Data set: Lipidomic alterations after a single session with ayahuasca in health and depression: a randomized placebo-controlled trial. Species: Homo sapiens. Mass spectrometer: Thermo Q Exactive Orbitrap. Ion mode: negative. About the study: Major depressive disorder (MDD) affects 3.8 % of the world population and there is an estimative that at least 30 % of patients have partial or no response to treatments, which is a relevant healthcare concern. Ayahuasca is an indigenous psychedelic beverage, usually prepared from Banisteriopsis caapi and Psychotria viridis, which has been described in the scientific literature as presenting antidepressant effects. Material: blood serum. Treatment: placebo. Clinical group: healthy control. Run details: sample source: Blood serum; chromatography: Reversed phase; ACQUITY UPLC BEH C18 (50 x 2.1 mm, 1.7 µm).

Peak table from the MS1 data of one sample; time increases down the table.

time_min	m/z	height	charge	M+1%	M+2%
0.75	378.7874	1.2e5	-	-	-
0.75	177.0403	1.1e5	-	-	-
0.75	436.7460	1.0e5	-	-	-
0.75	231.0509	9.4e4	-	-	-
0.75	612.6184	9.2e4	-	-	-
0.75	526.6493	8.6e4	-	-	-
0.75	443.2424	8.2e4	-	-	-
0.75	341.1603	8.0e4	-	-	-
0.76	132.9543	4.3e5	-	-	-
0.76	243.0873	4.1e5	-	-	-
0.76	212.8773	3.4e5	-	-	-
0.76	239.0019	2.9e5	-	-	-
0.76	257.1031	2.8e5	-	-	-
0.76	385.1504	2.7e5	-	-	-
0.76	294.8148	2.5e5	-	-	-
0.76	161.0455	2.4e5	-	-	-
0.76	281.9734	2.4e5	-	-	-
0.76	230.0167	2.3e5	-	-	-
0.76	260.8733	2.3e5	-	-	-
0.76	174.0407	2.3e5	-	-	-
0.76	144.8697	2.3e5	-	-	-
0.76	318.8318	2.1e5	-	-	-
0.76	259.0282	2.1e5	-	-	-
0.76	567.2081	2.1e5	-	-	-
0.76	259.1186	1.9e5	-	-	-
0.76	146.8667	1.9e5	-	-	-
0.76	235.0611	1.9e5	-	-	-
0.76	241.0717	1.8e5	-	-	-
0.76	217.1079	1.8e5	-	-	-
0.76	194.9277	1.7e5	-	-	-
0.76	245.0664	1.6e5	-	-	-
0.76	273.1344	1.6e5	-	-	-
0.76	259.0824	1.6e5	-	-	-
0.76	173.9907	1.5e5	-	-	-
0.76	217.0717	1.5e5	-	-	-
0.76	168.9142	1.4e5	-	-	-
0.76	213.0768	1.4e5	-	-	-
0.76	175.0249	1.3e5	-	-	-
0.76	329.1522	1.3e5	-	-	-
0.76	215.0560	1.3e5	-	-	-
0.76	231.1237	1.2e5	-	-	-
0.76	261.0979	1.2e5	-	-	-
0.76	182.0458	9.4e4	-	-	-
0.76	562.9967	9.3e4	-	-	-
0.76	503.0302	9.0e4	-	-	-
0.76	375.1661	8.3e4	-	-	-
0.76	327.2540	8.1e4	-	-	-
0.77	245.1029	4.4e5	-	-	-
0.77	182.0320	4.3e5	-	-	-
0.77	437.1451	4.1e5	-	-	-
0.77	236.8563	3.9e5	-	-	-
0.77	185.0567	3.6e5	-	-	-
0.77	199.0724	3.6e5	-	-	-
0.77	266.8040	3.5e5	-	-	-
0.77	176.9006	3.5e5	-	-	-
0.77	160.0615	3.5e5	-	-	-
0.77	239.0920	3.5e5	-	-	-
0.77	270.7981	3.3e5	-	-	-
0.77	213.0225	3.3e5	-	-	-
0.77	231.0872	3.0e5	-	-	-
0.77	147.0300	2.8e5	-	-	-
0.77	117.0194	2.7e5	-	-	-
0.77	201.0769	2.5e5	-	-	-
0.77	214.8743	2.5e5	-	-	-
0.77	210.8423	2.4e5	-	-	-
0.77	199.0613	2.4e5	-	-	-
0.77	229.1079	2.3e5	-	-	-
0.77	219.0874	2.1e5	-	-	-
0.77	273.0982	2.0e5	-	-	-
0.77	208.8453	2.0e5	-	-	-
0.77	159.0298	1.9e5	-	-	-
0.77	352.7734	1.9e5	-	-	-
0.77	575.2703	1.7e5	-	-	-
0.77	229.1443	1.6e5	-	-	-
0.77	227.0924	1.6e5	-	-	-
0.77	175.0611	1.6e5	-	-	-
0.77	219.0511	1.4e5	-	-	-
0.77	528.6461	1.4e5	-	-	-
0.77	124.0151	1.4e5	-	-	-
0.77	410.7319	1.4e5	-	-	-
0.77	127.0764	1.4e5	-	-	-
0.77	301.1291	1.3e5	-	-	-
0.77	413.2004	1.3e5	-	-	-
0.77	162.8391	1.3e5	-	-	-
0.77	233.1029	1.3e5	-	-	-
0.77	227.1289	1.3e5	-	-	-
0.77	408.7348	1.2e5	-	-	-
0.77	287.1138	1.2e5	-	-	-
0.77	213.1133	1.2e5	-	-	-
0.77	229.0716	1.1e5	-	-	-
0.77	317.1240	1.1e5	-	-	-
0.77	319.1395	1.0e5	-	-	-
0.77	296.8119	9.5e4	-	-	-
0.77	261.1344	9.2e4	-	-	-
0.77	199.0070	9.0e4	-	-	-
0.77	705.3334	7.8e4	-	-	-
0.78	167.8366	4.6e5	-	-	-
0.78	192.9585	4.3e5	-	-	-
0.78	165.0193	3.8e5	-	-	-
0.78	178.0510	3.4e5	-	-	-
